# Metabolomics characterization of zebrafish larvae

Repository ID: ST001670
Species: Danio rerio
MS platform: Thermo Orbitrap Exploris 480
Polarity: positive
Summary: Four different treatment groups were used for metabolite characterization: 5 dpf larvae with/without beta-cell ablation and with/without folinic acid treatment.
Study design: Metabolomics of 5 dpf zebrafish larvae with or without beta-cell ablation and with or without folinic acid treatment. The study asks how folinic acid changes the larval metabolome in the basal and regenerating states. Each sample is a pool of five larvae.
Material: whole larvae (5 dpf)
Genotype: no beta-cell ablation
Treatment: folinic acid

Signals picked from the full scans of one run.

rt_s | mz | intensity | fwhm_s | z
158 | 734.570 | 3.1e6 | 6 | 1
158 | 563.551 | 1.9e6 | 6 | 1
158 | 81.045 | 1.8e6 | 5 | -
158 | 354.337 | 9.4e5 | 9 | 1
158 | 876.558 | 9.2e5 | 8 | 1
158 | 563.171 | 8.9e5 | 5 | -
160 | 172.072 | 1.9e8 | 5 | 1
160 | 228.196 | 5.4e6 | 5 | 1
160 | 173.069 | 1.8e6 | 5 | -
160 | 128.045 | 1.1e6 | 5 | -
161 | 625.519 | 3.5e6 | 10 | 1
161 | 885.549 | 1.7e6 | 10 | 1
162 | 226.180 | 4.1e6 | 5 | 1
162 | 244.191 | 3.8e6 | 5 | 1
162 | 81.045 | 1.8e6 | 7 | -
162 | 181.026 | 1.4e6 | 5 | 1
162 | 198.053 | 8.1e5 | 5 | -
162 | 230.102 | 8.1e5 | 5 | -
164 | 331.205 | 2.3e7 | 8 | 1
166 | 788.616 | 1.4e7 | 22 | 1
166 | 836.544 | 9.1e6 | 14 | 1
166 | 762.600 | 1.6e6 | 18 | 1
166 | 814.632 | 1.3e6 | 24 | 1
166 | 214.180 | 9.9e5 | 5 | 1
166 | 144.982 | 8.2e5 | 18 | -
166 | 212.164 | 1.4e6 | 5 | 1
167 | 81.045 | 1.5e6 | 5 | -
167 | 230.175 | 9.1e5 | 4 | 1
167 | 862.519 | 7.9e5 | 5 | 1
168 | 838.554 | 1.5e6 | 24 | -
168 | 287.070 | 8.5e6 | 4 | 1
168 | 304.096 | 3.8e6 | 4 | 1
168 | 188.067 | 3.7e6 | 4 | 1
168 | 162.055 | 2.0e6 | 4 | 1
170 | 416.228 | 4.1e6 | 4 | 1
170 | 240.106 | 2.7e6 | 6 | 1
170 | 579.166 | 9.5e5 | 5 | 1
170 | 380.182 | 8.6e5 | 4 | 1
170 | 284.122 | 3.4e7 | 3 | 1
170 | 462.169 | 1.0e7 | 3 | 1
170 | 461.162 | 9.1e6 | 3 | -
170 | 317.189 | 6.4e6 | 5 | 1
170 | 813.685 | 2.9e6 | 5 | 1
170 | 787.669 | 2.5e6 | 4 | 1
170 | 300.116 | 1.3e6 | 4 | 1
170 | 287.197 | 1.2e6 | 4 | 1
170 | 460.154 | 1.2e6 | 4 | -
170 | 198.149 | 8.2e5 | 3 | -
170 | 299.103 | 7.9e5 | 3 | 1
171 | 81.045 | 1.3e6 | 3 | -
172 | 280.075 | 6.1e6 | 4 | 1
172 | 703.575 | 2.2e6 | 4 | 1
172 | 257.074 | 1.6e6 | 3 | 1
172 | 533.326 | 1.3e6 | 4 | 1
172 | 114.091 | 1.2e6 | 3 | -
172 | 627.535 | 8.9e5 | 20 | 1
172 | 650.439 | 8.7e5 | 5 | 1
172 | 472.342 | 7.8e6 | 4 | 1
172 | 180.081 | 4.6e6 | 4 | 1
172 | 554.288 | 3.4e6 | 4 | 1
172 | 487.353 | 2.5e6 | 4 | 1
173 | 270.106 | 4.1e6 | 5 | 1
173 | 303.174 | 3.9e6 | 5 | 1
173 | 400.342 | 3.9e6 | 3 | 1
173 | 544.340 | 2.5e6 | 3 | 1
173 | 446.327 | 2.5e6 | 4 | 1
173 | 424.342 | 2.5e6 | 3 | 1
173 | 426.358 | 2.2e6 | 4 | 1
173 | 190.097 | 1.8e6 | 4 | 1
173 | 441.369 | 1.8e6 | 4 | 1
173 | 415.353 | 1.8e6 | 3 | 1
173 | 461.337 | 1.3e6 | 3 | 1
173 | 439.353 | 1.2e6 | 3 | 1
173 | 450.358 | 1.2e6 | 4 | 1
173 | 398.327 | 1.0e6 | 3 | 1
173 | 360.032 | 9.7e5 | 4 | 1
173 | 570.285 | 8.7e5 | 5 | 1
173 | 377.059 | 8.6e5 | 4 | -
174 | 568.340 | 1.2e8 | 3 | 1
174 | 542.324 | 2.1e7 | 3 | 1
174 | 520.340 | 1.4e7 | 3 | 1
174 | 496.340 | 1.3e7 | 3 | 1
174 | 526.293 | 8.2e6 | 3 | 1
174 | 522.356 | 5.5e6 | 4 | 1
174 | 345.087 | 4.6e6 | 5 | 1
174 | 494.324 | 3.5e6 | 4 | 1
174 | 468.309 | 1.9e6 | 4 | 1
174 | 601.278 | 1.9e6 | 3 | 1
174 | 619.288 | 1.8e6 | 4 | 1
174 | 498.284 | 1.5e6 | 4 | 1
174 | 518.324 | 1.5e6 | 4 | 1
174 | 343.296 | 1.5e6 | 4 | 1
174 | 386.255 | 1.4e6 | 3 | 1
174 | 359.258 | 1.4e6 | 3 | 1
174 | 226.098 | 1.4e6 | 4 | 1
174 | 332.331 | 1.0e6 | 3 | 1
174 | 448.154 | 9.2e5 | 4 | 1
174 | 636.315 | 9.0e5 | 4 | 1
174 | 333.086 | 8.9e5 | 4 | 1
174 | 590.322 | 7.9e5 | 4 | 1
174 | 289.158 | 3.3e6 | 5 | 1
174 | 220.083 | 1.8e6 | 6 | 1
174 | 463.129 | 1.5e6 | 5 | 1
175 | 328.139 | 2.8e6 | 7 | 1
176 | 166.086 | 2.0e6 | 8 | 1
177 | 345.221 | 1.3e6 | 5 | 1
178 | 180.066 | 1.7e6 | 10 | 1
178 | 280.104 | 9.3e5 | 16 | -
181 | 476.307 | 8.7e5 | 14 | 1
182 | 432.280 | 1.1e6 | 23 | 1
183 | 275.143 | 2.6e6 | 26 | 1
183 | 295.093 | 2.3e6 | 21 | -
185 | 279.170 | 1.0e6 | 7 | 1
189 | 344.228 | 1.7e6 | 37 | 1
189 | 388.254 | 1.3e6 | 40 | 1
189 | 283.175 | 9.6e5 | 34 | 1
192 | 392.374 | 1.1e6 | 18 | 1
194 | 375.347 | 1.1e6 | 18 | 1
197 | 239.149 | 3.2e6 | 30 | 1
197 | 300.202 | 1.8e6 | 34 | -
197 | 256.176 | 1.6e6 | 31 | -
198 | 195.123 | 8.6e6 | 26 | -
198 | 281.114 | 8.4e5 | 31 | 1
198 | 217.105 | 7.9e5 | 26 | -
203 | 428.374 | 1.7e6 | 14 | -
204 | 212.149 | 1.0e6 | 26 | -
205 | 81.045 | 1.8e6 | 51 | -
210 | 168.123 | 1.1e6 | 20 | 1
211 | 151.096 | 2.6e6 | 20 | 1
211 | 227.175 | 1.1e6 | 29 | 1
214 | 570.354 | 1.6e6 | 15 | -
215 | 568.340 | 1.2e7 | 16 | 1
215 | 338.342 | 4.1e6 | 16 | 1
218 | 826.538 | 2.4e6 | 18 | 1
218 | 542.324 | 1.3e6 | 20 | -
218 | 79.021 | 9.0e5 | 14 | -
221 | 551.390 | 1.2e6 | 10 | -
223 | 522.356 | 2.1e7 | 15 | 1
223 | 222.099 | 1.6e7 | 36 | -
223 | 550.387 | 4.3e6 | 10 | -
223 | 438.298 | 1.9e6 | 11 | 1
224 | 520.340 | 4.6e6 | 18 | 1
224 | 526.293 | 1.2e6 | 20 | 1
225 | 223.102 | 1.5e6 | 36 | -
226 | 524.371 | 1.9e7 | 10 | 1
226 | 510.356 | 3.1e6 | 10 | 1
226 | 81.045 | 1.8e6 | 22 | -
229 | 496.340 | 6.2e7 | 11 | 1
229 | 220.083 | 1.2e6 | 35 | 1
229 | 578.418 | 9.5e5 | 12 | -
230 | 494.325 | 1.2e6 | 14 | 1
230 | 552.403 | 9.1e5 | 10 | 1
231 | 811.510 | 9.7e5 | 25 | -
232 | 508.340 | 1.1e6 | 10 | 1
233 | 852.554 | 1.1e7 | 29 | 1
233 | 810.507 | 1.9e6 | 26 | -
234 | 480.309 | 1.2e6 | 9 | 1
236 | 482.324 | 1.1e7 | 8 | 1
236 | 482.358 | 1.6e6 | 8 | -
237 | 468.309 | 9.0e5 | 11 | 1
239 | 713.067 | 3.5e6 | 18 | 1
239 | 711.070 | 3.1e6 | 17 | 1
239 | 717.061 | 1.6e6 | 17 | 1
239 | 709.073 | 1.5e6 | 18 | 1
240 | 454.293 | 3.5e6 | 9 | 1
244 | 254.102 | 2.5e6 | 4 | 1
244 | 295.093 | 2.3e6 | 5 | 1
245 | 342.118 | 2.5e6 | 23 | 1
245 | 224.092 | 2.1e6 | 4 | 1
245 | 166.086 | 1.1e6 | 10 | 1
245 | 345.087 | 9.7e5 | 5 | 1
245 | 168.065 | 9.4e5 | 12 | 1
247 | 275.143 | 1.7e6 | 10 | 1
247 | 294.083 | 1.3e6 | 16 | -
247 | 280.104 | 1.1e6 | 23 | -
250 | 828.554 | 2.2e6 | 22 | -
252 | 111.055 | 8.9e5 | 12 | -
253 | 829.557 | 1.2e6 | 21 | -
253 | 453.344 | 8.3e5 | 31 | -
255 | 195.100 | 2.5e6 | 18 | 1
256 | 111.055 | 9.4e5 | 3 | -
259 | 81.045 | 1.7e6 | 22 | -
260 | 111.055 | 1.0e6 | 5 | -
263 | 111.055 | 1.1e6 | 8 | -
263 | 878.569 | 1.6e7 | 26 | 1
263 | 836.522 | 5.8e6 | 29 | 1
263 | 854.568 | 2.8e6 | 50 | -
263 | 223.054 | 1.4e6 | 75 | -
269 | 297.103 | 4.1e6 | 28 | -
270 | 81.045 | 1.5e6 | 5 | -
270 | 194.067 | 1.4e6 | 28 | -
271 | 236.078 | 5.4e7 | 26 | 1
271 | 296.099 | 3.6e7 | 28 | -
271 | 278.088 | 1.8e7 | 28 | 1
271 | 778.538 | 2.9e6 | 41 | -
271 | 218.067 | 1.2e6 | 26 | -
271 | 591.191 | 1.1e6 | 21 | -
271 | 208.083 | 9.8e5 | 27 | -
273 | 295.093 | 3.1e6 | 18 | -
273 | 111.055 | 1.1e6 | 4 | -
